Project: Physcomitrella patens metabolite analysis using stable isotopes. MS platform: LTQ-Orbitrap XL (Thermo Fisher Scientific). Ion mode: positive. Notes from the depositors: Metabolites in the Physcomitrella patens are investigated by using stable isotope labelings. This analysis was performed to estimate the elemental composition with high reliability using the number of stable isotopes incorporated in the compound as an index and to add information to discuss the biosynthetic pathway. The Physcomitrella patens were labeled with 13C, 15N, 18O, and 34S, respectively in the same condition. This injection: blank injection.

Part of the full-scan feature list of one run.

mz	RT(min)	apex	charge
153.091	48.10	5.5e3	-
608.328	48.10	5.5e3	-
552.301	48.10	5.5e3	-
546.291	48.10	5.4e3	-
672.432	48.10	4.9e3	-
110.020	48.10	4.9e3	-
496.275	48.10	4.8e3	-
381.300	48.10	4.7e3	-
298.246	48.10	4.1e3	-
736.448	48.10	3.6e3	-
298.274	48.23	1.5e4	-
678.479	48.23	9.2e3	-
396.223	48.23	4.4e3	-
594.157	48.23	4.0e3	-
280.263	48.27	8.0e3	-
322.186	48.27	4.5e3	-
656.437	48.27	4.2e3	-
604.442	48.32	5.0e3	-
387.238	48.32	4.5e3	-
634.453	48.36	9.3e3	-
198.412	48.36	7.9e3	-
442.316	48.36	6.7e3	-
688.427	48.36	5.6e3	-
425.326	48.36	5.6e3	-
370.332	48.36	5.0e3	-
644.401	48.36	5.0e3	-
241.074	48.36	4.7e3	-
412.342	48.36	4.6e3	-
267.159	48.36	4.4e3	-
528.426	48.36	4.2e3	-
188.616	48.36	3.9e3	-
577.894	48.36	3.8e3	-
300.181	48.36	3.7e3	-
477.289	48.36	3.4e3	-
520.138	48.41	8.4e3	-
209.070	48.41	8.0e3	-
325.274	48.41	5.7e3	-
284.295	48.41	5.7e3	-
526.322	48.41	4.3e3	-
418.316	48.41	3.9e3	-
720.416	48.45	5.1e3	-
494.260	48.45	3.7e3	-
327.180	48.49	3.8e3	-
414.249	48.49	3.6e3	-
201.976	48.54	3.9e3	-
521.136	48.58	6.9e3	-
688.500	48.58	6.1e3	-
586.359	48.58	5.7e3	-
304.212	48.58	4.8e3	-
718.437	48.58	4.8e3	-
628.406	48.58	4.3e3	-
369.300	48.62	1.5e4	-
414.358	48.62	6.3e3	-
450.233	48.62	5.5e3	-
442.280	48.62	5.3e3	-
662.375	48.62	4.8e3	-
716.494	48.62	4.7e3	-
704.458	48.62	4.7e3	-
432.332	48.62	4.6e3	-
690.479	48.62	4.6e3	-
428.301	48.62	4.5e3	-
539.146	48.62	4.5e3	-
836.537	48.62	3.9e3	-
373.098	48.67	1.4e4	-
662.448	48.67	5.8e3	-
295.190	48.67	5.6e3	-
460.363	48.67	4.9e3	-
496.275	48.71	4.8e3	-
464.322	48.71	4.6e3	-
575.105	48.71	3.6e3	-
625.577	48.76	4.0e3	-
386.327	48.80	6.0e3	-
538.148	48.80	5.7e3	-
610.380	48.80	5.1e3	-
708.417	48.80	4.3e3	-
732.490	48.80	4.1e3	-
704.422	48.80	3.9e3	-
284.267	48.85	5.3e3	-
686.484	48.85	5.0e3	-
448.327	48.85	4.8e3	-
402.212	48.85	4.3e3	-
484.327	48.85	4.3e3	-
666.405	48.85	4.2e3	-
438.234	48.85	3.8e3	-
384.311	48.85	3.6e3	-
582.348	48.89	5.9e3	-
560.307	48.89	4.3e3	-
267.159	48.93	4.3e3	-
456.296	48.93	3.5e3	-
214.217	49.02	1.5e4	-
110.020	49.02	6.8e3	-
554.317	49.02	6.0e3	-
213.149	49.02	5.9e3	-
419.316	49.02	5.0e3	-
387.238	49.02	4.7e3	-
198.407	49.07	8.5e3	-
311.276	49.07	8.3e3	-
660.395	49.07	7.6e3	-
740.543	49.07	7.3e3	-
502.410	49.07	6.7e3	-
544.312	49.07	6.1e3	-
556.385	49.07	5.8e3	-
330.191	49.07	5.7e3	-
572.343	49.07	5.3e3	-
600.374	49.07	5.2e3	-
676.463	49.07	5.2e3	-
690.442	49.07	5.1e3	-
346.186	49.07	4.8e3	-
702.443	49.07	4.8e3	-
420.296	49.07	4.5e3	-
730.510	49.07	3.9e3	-
500.395	49.11	1.2e4	-
504.353	49.11	9.8e3	-
486.343	49.11	9.4e3	-
636.395	49.11	6.7e3	-
616.369	49.11	5.5e3	-
598.432	49.11	5.2e3	-
434.311	49.11	4.9e3	-
355.285	49.11	4.9e3	-
516.281	49.11	4.8e3	-
663.454	49.11	4.5e3	-
546.291	49.11	4.3e3	-
412.254	49.11	4.2e3	-
318.227	49.11	4.2e3	-
716.458	49.11	3.8e3	-
676.427	49.16	7.2e3	-
314.269	49.16	6.5e3	-
344.243	49.16	6.1e3	-
560.452	49.16	6.0e3	-
490.374	49.16	5.2e3	-
642.421	49.16	5.2e3	-
279.126	49.16	5.1e3	-
362.254	49.16	4.9e3	-
714.479	49.16	4.6e3	-
446.348	49.16	4.6e3	-
704.458	49.16	4.6e3	-
153.091	49.16	4.6e3	-
426.358	49.16	4.0e3	-
495.427	49.20	1.6e4	-
442.353	49.20	1.1e4	-
485.287	49.20	5.8e3	-
526.322	49.20	4.5e3	-
396.223	49.20	4.5e3	-
648.468	49.24	3.6e3	-
376.270	49.29	4.8e3	-
706.401	49.29	4.4e3	-
414.233	49.29	4.4e3	-
666.406	49.33	3.9e3	-
610.380	49.33	3.8e3	-
427.342	49.38	8.4e3	-
173.078	49.38	5.2e3	-
311.222	49.42	5.7e3	-
398.327	49.42	5.7e3	-
650.411	49.42	5.2e3	-
614.390	49.47	5.9e3	-
330.264	49.47	5.7e3	-
644.591	49.47	5.5e3	-
188.621	49.47	5.0e3	-
295.191	49.47	4.7e3	-
188.615	49.47	4.0e3	-
337.274	49.51	1.0e4	-
198.410	49.51	9.6e3	-
430.353	49.51	9.4e3	-
586.395	49.51	9.4e3	-
618.385	49.51	9.4e3	-
630.421	49.51	9.0e3	-
534.291	49.51	8.7e3	-
496.312	49.51	8.2e3	-
574.322	49.51	7.7e3	-
444.368	49.51	7.7e3	-
674.447	49.51	7.5e3	-
273.168	49.51	7.3e3	-
686.484	49.51	7.2e3	-
437.435	49.51	6.9e3	-
630.385	49.51	6.8e3	-
484.363	49.51	6.5e3	-
329.196	49.51	6.2e3	-
330.191	49.51	5.9e3	-
402.321	49.51	5.8e3	-
456.332	49.51	5.8e3	-
494.332	49.51	5.8e3	-
690.479	49.51	5.7e3	-
658.416	49.51	5.6e3	-
188.634	49.51	5.3e3	-
464.322	49.51	5.2e3	-
702.479	49.51	5.0e3	-
628.406	49.51	4.9e3	-
656.473	49.51	4.9e3	-
557.172	49.51	4.8e3	-
400.233	49.51	4.6e3	-
508.348	49.51	4.6e3	-
188.638	49.51	4.1e3	-
542.317	49.51	4.1e3	-
215.125	49.55	1.2e4	-
720.417	49.55	5.1e3	-
448.327	49.55	4.8e3	-
551.503	49.55	4.8e3	-
211.133	49.55	4.5e3	-
596.364	49.60	6.1e3	-
804.263	49.60	5.0e3	-
428.301	49.60	4.8e3	-
688.463	49.64	6.3e3	-
288.181	49.64	6.0e3	-
648.359	49.64	4.6e3	-
576.302	49.69	5.0e3	-
594.385	49.69	4.8e3	-
239.201	49.69	4.5e3	-
472.400	49.73	6.0e3	-
540.338	49.78	5.5e3	-
538.148	49.78	4.9e3	-
724.507	49.82	1.5e4	1
680.451	49.82	7.3e3	-
496.275	49.82	6.3e3	-
374.290	49.82	5.4e3	-
486.270	49.82	5.3e3	-
652.390	49.82	5.0e3	-
419.316	49.82	4.7e3	-
732.490	49.82	4.4e3	-
387.311	49.82	4.3e3	-
575.105	49.86	7.2e3	-
469.314	49.86	6.4e3	-
688.500	49.86	5.3e3	-
440.373	49.86	5.3e3	-
662.375	49.86	5.3e3	-
706.437	49.86	5.1e3	-
103.956	49.86	4.8e3	-
578.390	49.91	6.5e3	-
688.427	49.91	6.3e3	-
586.468	49.91	5.5e3	-
174.128	49.91	5.4e3	-
402.212	49.91	5.4e3	-
453.357	49.91	4.8e3	-
412.254	49.91	4.7e3	-
730.474	49.91	3.9e3	-
566.354	49.95	7.0e3	-
576.411	49.95	6.1e3	-
584.452	49.95	5.9e3	-
460.363	49.95	5.3e3	-
676.390	49.95	5.1e3	-
269.175	49.95	4.9e3	-
722.433	49.95	3.7e3	-
514.374	49.99	8.8e3	-
686.447	49.99	5.6e3	-
490.374	49.99	5.3e3	-
804.264	49.99	4.7e3	-
425.215	50.04	1.4e4	-
560.416	50.04	9.5e3	-
696.476	50.04	9.0e3	-
528.302	50.04	6.7e3	-
648.432	50.04	6.5e3	-
446.348	50.04	6.1e3	-
704.421	50.04	5.6e3	-
188.622	50.04	5.6e3	-
399.238	50.04	5.2e3	-
614.390	50.04	4.9e3	-
582.348	50.04	4.8e3	-
420.296	50.04	4.3e3	-
188.128	50.08	6.9e3	-
283.154	50.08	5.2e3	-
153.091	50.08	4.3e3	-
554.317	50.13	5.2e3	-
554.442	50.13	4.6e3	-
414.249	50.13	4.2e3	-
241.143	50.17	5.4e3	-
456.332	50.17	4.3e3	-
486.379	50.21	1.2e4	-
426.358	50.21	6.6e3	-
676.463	50.21	5.0e3	-
448.327	50.21	5.0e3	-
188.618	50.21	4.5e3	-
356.316	50.26	1.2e4	-
370.332	50.26	6.6e3	-
188.638	50.26	5.1e3	-
542.405	50.30	1.2e4	-
602.426	50.30	9.7e3	-
614.426	50.30	8.4e3	-
604.333	50.30	7.5e3	-
636.396	50.30	7.4e3	-
688.463	50.30	7.0e3	-
602.354	50.30	6.5e3	-
440.373	50.30	6.3e3	-
428.301	50.30	6.1e3	-
618.349	50.30	6.0e3	-
560.307	50.30	5.9e3	-
400.342	50.30	5.6e3	-
558.327	50.30	5.6e3	-
174.957	50.30	5.5e3	-
464.322	50.30	5.5e3	-
600.374	50.30	5.3e3	-
211.133	50.30	5.2e3	-
386.327	50.30	5.2e3	-
358.259	50.30	4.7e3	-
648.468	50.30	4.7e3	-
660.395	50.30	4.5e3	-
488.395	50.34	1.0e4	-
453.358	50.34	7.6e3	-
639.556	50.34	6.5e3	-
560.452	50.34	6.4e3	-
436.218	50.34	4.6e3	-
680.385	50.34	4.6e3	-
672.432	50.34	4.5e3	-
650.375	50.39	7.2e3	-
648.359	50.39	6.4e3	-
462.234	50.39	5.3e3	-
656.437	50.39	5.3e3	-
507.300	50.39	5.2e3	-
417.248	50.39	5.0e3	-
346.186	50.39	4.8e3	-
620.364	50.43	1.0e4	-
638.608	50.43	1.0e4	-
284.295	50.43	6.7e3	-
674.411	50.43	6.0e3	-
215.128	50.43	5.8e3	-
576.374	50.48	1.2e4	-
385.222	50.48	5.2e3	-
426.234	50.52	8.3e3	-
320.207	50.52	6.1e3	-
676.390	50.52	5.9e3	-
364.342	50.56	7.9e3	-
283.154	50.56	6.4e3	-
550.286	50.56	6.1e3	-
658.417	50.56	4.7e3	-
544.421	50.61	1.3e4	-
390.212	50.61	1.3e4	-
336.311	50.61	1.2e4	-
198.413	50.61	1.1e4	-
566.317	50.61	9.3e3	-
584.416	50.61	9.0e3	-
634.416	50.61	7.8e3	-
518.405	50.61	5.9e3	-
438.234	50.61	5.8e3	-
311.185	50.61	5.7e3	-
670.489	50.61	5.3e3	-
316.212	50.61	5.3e3	-
590.463	50.61	5.2e3	-
289.165	50.61	5.0e3	-
188.611	50.61	4.8e3	-
630.458	50.65	1.2e4	-
476.322	50.65	1.1e4	-
618.421	50.65	1.1e4	-
528.390	50.65	1.1e4	-
518.369	50.65	8.6e3	-
352.197	50.65	8.5e3	-
648.395	50.65	8.2e3	-
674.448	50.65	8.2e3	-
572.379	50.65	7.5e3	-
382.244	50.65	7.5e3	-
494.260	50.65	7.2e3	-
686.484	50.65	6.9e3	-
464.322	50.65	6.8e3	-
500.322	50.65	6.7e3	-
663.454	50.65	6.6e3	-
692.422	50.65	6.5e3	-
514.338	50.65	6.3e3	-
690.442	50.65	6.3e3	-
590.317	50.65	5.9e3	-
678.406	50.65	5.9e3	-
704.494	50.65	5.8e3	-
594.385	50.65	5.7e3	-
746.505	50.65	5.5e3	-
396.223	50.65	5.4e3	-
608.328	50.65	5.1e3	-
490.374	50.65	5.0e3	-
616.369	50.65	4.9e3	-
680.385	50.65	4.9e3	-
620.437	50.65	4.8e3	-
692.385	50.65	4.7e3	-
611.168	50.70	1.4e4	-
588.374	50.70	9.5e3	-
616.406	50.70	8.5e3	-
406.207	50.70	7.8e3	-
546.291	50.70	6.3e3	-
369.227	50.70	5.5e3	-
632.473	50.70	5.2e3	-
380.228	50.74	1.3e4	-
434.239	50.74	1.2e4	-
668.176	50.74	1.0e4	-
334.186	50.74	8.9e3	-
628.442	50.74	8.1e3	-
702.479	50.74	7.7e3	-
472.275	50.74	4.8e3	-
526.411	50.78	8.2e3	-
576.302	50.78	7.8e3	-
416.337	50.78	6.5e3	-
630.494	50.78	6.2e3	-
510.327	50.78	5.9e3	-
359.207	50.78	5.6e3	-
666.406	50.78	5.2e3	-
386.290	50.78	4.8e3	-
397.331	50.87	1.6e4	-
123.080	50.87	1.5e4	-
414.358	50.87	1.5e4	-
241.074	50.87	1.2e4	-
442.389	50.87	1.1e4	-
954.860	50.87	9.1e3	-
512.395	50.87	8.6e3	-
271.154	50.87	7.5e3	-
544.312	50.87	7.4e3	-
660.395	50.87	6.9e3	-
790.248	50.87	6.3e3	-
